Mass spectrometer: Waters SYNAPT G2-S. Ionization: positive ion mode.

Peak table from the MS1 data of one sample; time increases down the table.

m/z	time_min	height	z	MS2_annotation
195.912	5.30	3.7e3	1
286.202	5.44	1.6e6	1	C15H28NO4+
227.128	5.44	5.0e4	-
249.110	5.44	1.2e4	1
308.183	5.44	1.2e4	1
223.095	5.50	5.6e3	1
367.212	5.50	5.4e3	-
389.194	5.50	3.5e3	-
463.157	5.58	1.9e5	1	C21H28NaO10+
151.076	5.58	6.6e4	-
330.228	5.58	5.3e4	-
247.133	5.58	2.3e4	-
497.141	5.58	1.5e4	-
229.122	5.58	6.5e3	-
485.139	5.58	6.2e3	-
299.128	5.58	6.1e3	-	C18H19O4+
175.076	5.58	3.9e3	-
328.212	5.71	1.7e4	1
409.146	5.71	5.3e3	1
407.167	5.71	4.5e3	-
371.167	5.77	3.4e4	-
295.153	5.77	6.3e3	-
327.167	5.77	5.7e3	-
345.187	5.77	3.2e3	-
286.201	5.83	1.8e5	1
130.050	5.83	1.0e4	-
278.175	5.91	1.3e5	-
411.162	5.91	8.7e3	1
311.147	5.91	3.4e3	-
369.151	5.97	9.4e3	-
269.136	5.97	8.8e3	-
365.192	5.97	4.8e3	-
330.227	6.05	1.9e5	-
288.217	6.05	1.2e5	-
165.091	6.05	1.9e4	-
180.102	6.05	1.6e4	1
463.157	6.05	1.3e4	-
203.107	6.05	1.3e4	-
372.237	6.05	1.3e4	-
298.201	6.05	8.9e3	-
229.143	6.05	7.1e3	-
151.076	6.05	6.1e3	-
247.133	6.05	5.9e3	-
229.123	6.05	4.4e3	-
356.243	6.05	4.1e3	-
435.198	6.11	9.1e3	-
455.223	6.11	9.0e3	-
455.187	6.11	8.3e3	1
204.087	6.11	4.5e3	-
168.102	6.11	4.4e3	-
385.146	6.11	4.2e3	-
201.164	6.11	3.9e3	-
310.201	6.19	2.8e6	1
347.222	6.19	1.6e5	-	C21H31O4+
464.191	6.19	1.6e5	-
565.260	6.19	1.5e5	-	C27H42NaO11+
331.227	6.19	1.4e5	1
563.245	6.19	8.7e4	-
329.211	6.19	7.9e4	-
251.128	6.19	6.6e4	1
145.065	6.19	4.2e4	-
271.206	6.19	3.9e4	1
507.257	6.19	3.1e4	-
349.236	6.19	2.6e4	1
402.284	6.19	1.3e4	-
309.189	6.19	1.2e4	-
115.054	6.19	1.2e4	-
229.086	6.19	1.1e4	-
299.201	6.19	9.3e3	-
283.206	6.19	8.9e3	-
269.190	6.19	8.8e3	-
581.233	6.19	8.5e3	-
247.094	6.19	8.4e3	-
131.086	6.19	8.3e3	-
567.271	6.19	8.1e3	-
486.172	6.19	6.6e3	-
161.096	6.19	6.5e3	-
117.070	6.19	5.9e3	-
249.111	6.19	5.7e3	-
389.229	6.19	5.5e3	-
287.201	6.19	5.2e3	-
105.070	6.19	4.7e3	-
119.086	6.19	4.1e3	-
471.218	6.19	4.0e3	-
147.080	6.19	4.0e3	-
207.102	6.19	4.0e3	-
203.070	6.19	3.4e3	-
107.086	6.19	3.3e3	-
377.195	6.19	3.3e3	-
300.217	6.25	1.7e6	-	C16H30NO4+
312.217	6.25	3.5e5	1
241.144	6.25	5.5e4	-
302.223	6.25	2.6e4	-
253.143	6.25	1.0e4	-
263.126	6.25	9.0e3	-
449.177	6.25	8.0e3	-
291.119	6.25	7.1e3	-
322.200	6.25	6.9e3	-
187.148	6.25	3.6e3	-
527.245	6.25	3.4e3	-
